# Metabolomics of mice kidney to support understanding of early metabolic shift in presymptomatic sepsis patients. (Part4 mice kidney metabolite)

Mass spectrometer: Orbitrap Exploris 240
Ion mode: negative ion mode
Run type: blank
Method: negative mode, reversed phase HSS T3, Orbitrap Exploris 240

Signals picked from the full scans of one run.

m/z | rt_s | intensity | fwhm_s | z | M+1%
396.876 | 689 | 2.8e4 | 8 | - | -
686.751 | 690 | 3.8e4 | 15 | - | -
305.860 | 690 | 3.6e4 | 14 | - | -
579.813 | 690 | 2.3e4 | 4 | - | -
217.952 | 691 | 4.8e4 | 181 | - | -
524.775 | 691 | 4.2e4 | 24 | - | -
292.883 | 691 | 4.0e4 | 32 | - | -
302.874 | 691 | 3.3e4 | 9 | - | -
218.952 | 691 | 3.2e4 | 5 | - | -
149.004 | 691 | 3.2e4 | 6 | - | -
507.801 | 691 | 3.1e4 | 6 | - | -
130.984 | 692 | 3.8e4 | 14 | - | -
383.189 | 692 | 3.4e4 | 54 | - | -
173.876 | 692 | 3.2e4 | 8 | - | -
688.752 | 693 | 3.5e4 | 11 | - | -
678.795 | 693 | 3.3e4 | 45 | - | -
311.843 | 693 | 3.2e4 | 20 | - | -
187.097 | 693 | 3.0e4 | 6 | - | -
218.860 | 693 | 2.8e4 | 7 | - | -
100.926 | 693 | 5.9e4 | 23 | - | -
104.929 | 693 | 5.2e4 | 29 | - | -
330.899 | 693 | 4.7e4 | 19 | - | -
319.890 | 693 | 4.2e4 | 7 | - | -
130.940 | 693 | 4.2e4 | 40 | - | -
230.905 | 693 | 3.9e4 | 4 | - | -
436.132 | 693 | 3.8e4 | 8 | - | -
190.923 | 693 | 3.1e4 | 22 | - | -
591.761 | 693 | 3.0e4 | 8 | - | -
191.936 | 693 | 3.0e4 | 3 | - | -
215.882 | 693 | 2.5e4 | 4 | - | -
271.228 | 694 | 5.6e4 | 7 | - | -
369.877 | 694 | 4.8e4 | 26 | - | -
342.825 | 694 | 4.1e4 | 28 | - | -
228.897 | 694 | 3.7e4 | 7 | - | -
133.904 | 694 | 3.7e4 | 60 | - | -
644.850 | 694 | 3.6e4 | 38 | - | -
618.790 | 694 | 3.6e4 | 8 | - | -
657.717 | 694 | 3.5e4 | 24 | - | -
200.852 | 694 | 3.4e4 | 24 | - | -
367.877 | 694 | 3.1e4 | 8 | - | -
129.940 | 694 | 3.1e4 | 15 | - | -
392.869 | 694 | 2.4e4 | 9 | - | -
322.888 | 695 | 6.0e4 | 8 | - | -
482.811 | 695 | 5.5e4 | 12 | - | -
552.793 | 695 | 5.4e4 | 7 | - | -
237.824 | 695 | 4.8e4 | 89 | - | -
365.884 | 695 | 4.8e4 | 30 | - | -
418.846 | 695 | 4.8e4 | 27 | - | -
147.935 | 695 | 4.7e4 | 18 | - | -
175.910 | 695 | 4.2e4 | 68 | - | -
307.893 | 695 | 4.0e4 | 11 | - | -
202.857 | 695 | 3.5e4 | 9 | - | -
245.856 | 695 | 3.2e4 | 13 | - | -
557.815 | 695 | 2.8e4 | 6 | - | -
189.940 | 695 | 2.6e4 | 7 | - | -
325.906 | 695 | 3.9e4 | 16 | - | -
554.720 | 695 | 3.6e4 | 23 | - | -
132.960 | 695 | 2.7e4 | 6 | - | -
402.164 | 695 | 2.7e4 | 4 | - | -
186.934 | 695 | 2.6e4 | 10 | - | -
218.869 | 695 | 2.6e4 | 5 | - | -
223.901 | 696 | 1.1e5 | 3 | - | -
488.779 | 696 | 3.4e4 | 5 | - | -
202.867 | 696 | 3.3e4 | 22 | - | -
605.756 | 696 | 3.1e4 | 8 | - | -
157.968 | 696 | 2.9e4 | 6 | - | -
470.838 | 697 | 3.5e4 | 9 | - | -
215.846 | 697 | 3.1e4 | 11 | - | -
110.976 | 697 | 3.7e4 | 45 | - | -
191.932 | 697 | 3.1e4 | 5 | - | -
128.950 | 697 | 2.6e4 | 8 | - | -
187.873 | 697 | 2.3e4 | 3 | - | -
207.976 | 698 | 5.0e4 | 107 | - | -
187.861 | 698 | 4.0e4 | 53 | - | -
594.838 | 698 | 3.5e4 | 9 | - | -
251.938 | 699 | 4.2e4 | 12 | - | -
747.691 | 699 | 4.1e4 | 116 | - | -
686.751 | 699 | 3.5e4 | 5 | - | -
219.846 | 699 | 3.5e4 | 6 | - | -
256.868 | 699 | 3.2e4 | 7 | - | -
290.890 | 699 | 3.2e4 | 15 | - | -
199.894 | 699 | 2.5e4 | 5 | - | -
480.811 | 699 | 3.1e4 | 8 | - | -
396.877 | 699 | 2.8e4 | 15 | - | -
164.897 | 699 | 2.7e4 | 5 | - | -
525.772 | 700 | 3.8e4 | 12 | - | -
260.872 | 700 | 2.9e4 | 7 | - | -
538.802 | 700 | 2.6e4 | 5 | - | -
339.233 | 701 | 4.6e4 | 5 | - | -
126.874 | 701 | 4.2e4 | 64 | - | -
159.947 | 701 | 4.1e4 | 210 | - | -
624.804 | 701 | 3.6e4 | 14 | - | -
622.761 | 701 | 3.5e4 | 35 | - | -
216.870 | 701 | 3.5e4 | 6 | - | -
673.705 | 701 | 3.2e4 | 12 | - | -
274.960 | 701 | 2.8e4 | 5 | - | -
414.851 | 701 | 4.5e4 | 123 | - | -
478.777 | 701 | 3.3e4 | 9 | - | -
321.872 | 701 | 2.6e4 | 5 | - | -
610.809 | 702 | 3.2e4 | 12 | - | -
604.793 | 702 | 3.1e4 | 10 | - | -
175.925 | 702 | 3.1e4 | 9 | - | -
611.717 | 702 | 2.8e4 | 5 | - | -
102.957 | 702 | 2.7e4 | 5 | - | -
212.921 | 703 | 5.2e4 | 34 | - | -
778.709 | 703 | 2.9e4 | 4 | - | -
215.882 | 703 | 2.5e4 | 7 | - | -
494.817 | 703 | 2.3e4 | 5 | - | -
223.901 | 703 | 1.0e5 | 48 | - | -
365.884 | 703 | 4.5e4 | 130 | - | -
117.913 | 703 | 3.6e4 | 31 | - | -
164.836 | 703 | 3.5e4 | 9 | - | -
230.905 | 703 | 3.3e4 | 4 | - | -
463.891 | 703 | 3.1e4 | 10 | - | -
433.872 | 703 | 2.5e4 | 5 | - | -
451.808 | 704 | 5.5e4 | 22 | - | -
398.141 | 704 | 4.0e4 | 47 | - | -
292.869 | 704 | 3.0e4 | 11 | - | -
157.968 | 704 | 2.7e4 | 14 | - | -
421.843 | 704 | 2.3e4 | 6 | - | -
199.805 | 705 | 3.0e4 | 7 | - | -
146.927 | 705 | 2.7e4 | 39 | - | -
680.057 | 705 | 6.8e4 | 4 | 1 | 49
670.029 | 705 | 5.2e4 | 5 | - | -
136.863 | 705 | 3.7e4 | 18 | - | -
178.961 | 705 | 2.9e4 | 5 | - | -
622.706 | 705 | 2.7e4 | 8 | - | -
384.875 | 705 | 2.6e4 | 5 | - | -
236.920 | 705 | 2.3e4 | 7 | - | -
215.846 | 706 | 4.2e4 | 6 | - | -
254.891 | 706 | 4.0e4 | 29 | - | -
185.911 | 706 | 3.6e4 | 5 | - | -
141.936 | 706 | 3.4e4 | 6 | - | -
218.860 | 706 | 2.7e4 | 12 | - | -
128.950 | 706 | 2.4e4 | 5 | - | -
144.910 | 707 | 3.5e4 | 20 | - | -
583.810 | 707 | 3.3e4 | 9 | - | -
445.832 | 707 | 2.7e4 | 9 | - | -
256.868 | 707 | 2.6e4 | 5 | - | -
75.009 | 707 | 2.5e4 | 9 | - | -
402.163 | 707 | 2.4e4 | 6 | - | -
265.148 | 707 | 4.0e4 | 7 | - | -
455.786 | 707 | 3.4e4 | 23 | - | -
297.925 | 707 | 3.4e4 | 5 | - | -
146.884 | 707 | 3.2e4 | 20 | - | -
200.852 | 707 | 2.4e4 | 5 | - | -
126.874 | 708 | 4.5e4 | 66 | - | -
244.884 | 708 | 3.6e4 | 14 | - | -
482.811 | 708 | 3.5e4 | 10 | - | -
182.902 | 708 | 3.1e4 | 8 | - | -
544.819 | 709 | 3.7e4 | 10 | - | -
650.868 | 709 | 2.7e4 | 7 | - | -
334.907 | 709 | 2.6e4 | 11 | - | -
181.907 | 709 | 3.9e4 | 7 | - | -
688.752 | 709 | 3.6e4 | 16 | - | -
191.932 | 709 | 3.4e4 | 18 | - | -
305.860 | 709 | 3.3e4 | 5 | - | -
239.870 | 710 | 4.8e4 | 9 | - | -
557.871 | 710 | 4.4e4 | 44 | - | -
155.866 | 710 | 3.7e4 | 9 | - | -
110.976 | 710 | 3.3e4 | 5 | - | -
257.920 | 710 | 3.3e4 | 19 | - | -
321.872 | 710 | 3.0e4 | 3 | - | -
304.908 | 711 | 3.8e4 | 5 | - | -
524.775 | 711 | 3.3e4 | 15 | - | -
210.884 | 711 | 3.1e4 | 14 | - | -
554.720 | 712 | 3.4e4 | 17 | - | -
130.984 | 712 | 3.3e4 | 17 | - | -
624.754 | 713 | 4.0e4 | 36 | - | -
433.871 | 713 | 3.7e4 | 7 | - | -
604.792 | 713 | 3.3e4 | 5 | - | -
195.874 | 713 | 3.0e4 | 5 | - | -
92.920 | 713 | 3.0e4 | 5 | - | -
195.855 | 713 | 2.7e4 | 11 | - | -
248.805 | 713 | 3.4e4 | 13 | - | -
187.861 | 713 | 2.6e4 | 6 | - | -
175.925 | 714 | 2.4e4 | 5 | - | -
148.939 | 714 | 2.2e4 | 7 | - | -
262.858 | 714 | 4.7e4 | 31 | - | -
251.915 | 714 | 4.5e4 | 92 | - | -
482.811 | 714 | 3.0e4 | 8 | - | -
147.935 | 714 | 3.0e4 | 11 | - | -
245.856 | 714 | 2.9e4 | 10 | - | -
191.936 | 714 | 2.6e4 | 7 | - | -
478.777 | 715 | 3.6e4 | 22 | - | -
519.778 | 715 | 3.2e4 | 11 | - | -
342.825 | 715 | 3.1e4 | 30 | - | -
289.895 | 715 | 3.0e4 | 8 | - | -
230.905 | 715 | 2.7e4 | 5 | - | -
256.868 | 715 | 2.4e4 | 6 | - | -
548.798 | 716 | 5.8e4 | 41 | - | -
185.911 | 716 | 4.8e4 | 15 | - | -
369.877 | 716 | 4.3e4 | 20 | - | -
525.772 | 716 | 3.5e4 | 22 | - | -
187.098 | 716 | 3.0e4 | 18 | - | -
306.909 | 716 | 2.9e4 | 4 | - | -
261.881 | 716 | 2.8e4 | 5 | - | -
287.938 | 716 | 2.7e4 | 5 | - | -
265.148 | 716 | 2.6e4 | 4 | - | -
462.877 | 716 | 5.6e4 | 16 | - | -
